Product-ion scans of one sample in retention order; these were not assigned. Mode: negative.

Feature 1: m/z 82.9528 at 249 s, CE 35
Mass Intensity
82.9529 1.00
66.9580 0.05

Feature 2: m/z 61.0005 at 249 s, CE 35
Mass Intensity
60.9918 1.00

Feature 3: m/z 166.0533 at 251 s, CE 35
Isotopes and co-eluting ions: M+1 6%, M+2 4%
Mass Intensity
166.0534 1.00
79.9561 0.48
80.9639 0.04
90.0085 0.01

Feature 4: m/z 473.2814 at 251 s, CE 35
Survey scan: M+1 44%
Mass Intensity
473.2827 1.00
205.1592 0.06
457.2506 0.03
391.2138 0.01
386.7706 0.01
89.9748 0.01
129.1347 0.01
333.7448 0.01
218.1065 0.01
453.4814 0.01

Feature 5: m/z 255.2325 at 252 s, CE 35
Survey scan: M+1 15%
Mass Intensity
255.2327 1.00
255.0886 0.01

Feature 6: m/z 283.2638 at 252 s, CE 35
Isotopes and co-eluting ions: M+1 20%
Mass Intensity
283.2640 1.00

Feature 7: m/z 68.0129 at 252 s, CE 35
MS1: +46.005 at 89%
Mass Intensity
68.0129 1.00
50.0024 0.34
65.9972 0.02
51.5413 0.02
63.3259 0.02
52.7188 0.02

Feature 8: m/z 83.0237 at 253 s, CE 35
Mass Intensity
83.0238 1.00
66.9580 0.42

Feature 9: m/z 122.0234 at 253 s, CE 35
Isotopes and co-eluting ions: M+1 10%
Mass Intensity
122.0235 1.00
79.0290 0.08
79.0163 0.07
72.9285 0.07
109.9794 0.06

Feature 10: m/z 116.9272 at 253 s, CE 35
Mass Intensity
116.9273 1.00
99.9245 0.19
73.0282 0.01
90.0085 0.01
59.0125 0.01

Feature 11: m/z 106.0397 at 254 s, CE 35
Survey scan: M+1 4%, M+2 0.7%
Mass Intensity
106.0398 1.00
65.0133 0.14
64.0180 0.11
59.9953 0.02
79.0289 0.01

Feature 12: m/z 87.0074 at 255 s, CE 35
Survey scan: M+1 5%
Mass Intensity
87.0075 1.00
63.0876 0.03

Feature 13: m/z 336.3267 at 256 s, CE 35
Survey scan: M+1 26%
Mass Intensity
336.3273 1.00
58.0286 0.05
224.2517 0.03
61.9871 0.02
274.8802 0.02
327.7157 0.02
166.8481 0.02
150.8183 0.02
297.1635 0.02
307.1002 0.02

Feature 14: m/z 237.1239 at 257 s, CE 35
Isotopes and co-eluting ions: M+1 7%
Mass Intensity
237.1242 1.00
193.1339 0.07
218.8805 0.03
150.1279 0.01
78.9178 0.01
124.0755 0.01
224.7440 0.01
174.7835 0.01
79.0932 0.01
219.9561 0.01

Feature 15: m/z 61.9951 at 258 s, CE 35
Mass Intensity
61.9871 1.00
61.9952 0.45
60.9919 0.01

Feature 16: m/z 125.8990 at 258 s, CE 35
Mass Intensity
125.8987 1.00
74.0400 0.03
74.1029 0.03
76.0450 0.03
70.0663 0.03

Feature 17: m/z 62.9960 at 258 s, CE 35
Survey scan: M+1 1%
Mass Intensity
62.9961 1.00
60.9919 0.01

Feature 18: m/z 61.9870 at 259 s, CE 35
Mass Intensity
61.9871 1.00
61.9952 0.45
60.9919 0.01

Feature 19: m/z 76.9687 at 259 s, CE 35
Mass Intensity
76.9688 1.00
59.9660 0.03
59.9840 0.01

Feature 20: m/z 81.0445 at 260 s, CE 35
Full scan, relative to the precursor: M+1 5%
Mass Intensity
81.0445 1.00
65.0133 0.20
64.0180 0.05
78.9579 0.01

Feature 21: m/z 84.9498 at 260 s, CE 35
Mass Intensity
84.9499 1.00
68.9550 0.04

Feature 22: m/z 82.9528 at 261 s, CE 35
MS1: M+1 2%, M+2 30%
Mass Intensity
82.9529 1.00
66.9580 0.05

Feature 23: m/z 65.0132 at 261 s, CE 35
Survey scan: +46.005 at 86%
Mass Intensity
65.0133 1.00
64.0054 0.02
64.9690 0.02
63.9611 0.01

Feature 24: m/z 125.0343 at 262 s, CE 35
Mass Intensity
125.0345 1.00
83.0222 0.52
78.8758 0.38

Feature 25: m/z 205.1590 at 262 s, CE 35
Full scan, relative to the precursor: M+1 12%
Mass Intensity
205.1591 1.00
56.9945 0.05
166.0533 0.03
59.9840 0.01
189.1279 0.01
72.9685 0.01

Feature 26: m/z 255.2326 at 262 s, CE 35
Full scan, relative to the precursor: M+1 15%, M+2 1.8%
Mass Intensity
255.2327 1.00
255.0881 0.01

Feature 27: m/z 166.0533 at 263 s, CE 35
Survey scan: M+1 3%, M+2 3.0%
Mass Intensity
166.0534 1.00
79.9561 0.47
80.9639 0.04

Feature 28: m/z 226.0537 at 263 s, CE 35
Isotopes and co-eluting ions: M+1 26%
Mass Intensity
156.0115 1.00
57.0333 0.92
226.0539 0.69
141.0004 0.31
92.0494 0.10
219.9256 0.08
63.9613 0.07
61.9871 0.06
219.9133 0.06
64.9689 0.05

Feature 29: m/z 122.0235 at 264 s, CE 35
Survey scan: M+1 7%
Mass Intensity
122.0235 1.00
67.0445 0.10
56.9945 0.09
50.8972 0.08

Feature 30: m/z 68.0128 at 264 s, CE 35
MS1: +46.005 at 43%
Mass Intensity
68.0129 1.00
50.0024 0.32

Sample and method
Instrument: Q Exactive
Method: HILIC negative mode DDA
Material: marine particulate matter on filter
Latitude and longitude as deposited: 48.15 N, 123.01 W
Time: 96 hours
Dose: 90 nM
Setting: Puget Sound seawater, 8 m depth, summer
Treatment: 13C7,15N-labelled homarine
Study: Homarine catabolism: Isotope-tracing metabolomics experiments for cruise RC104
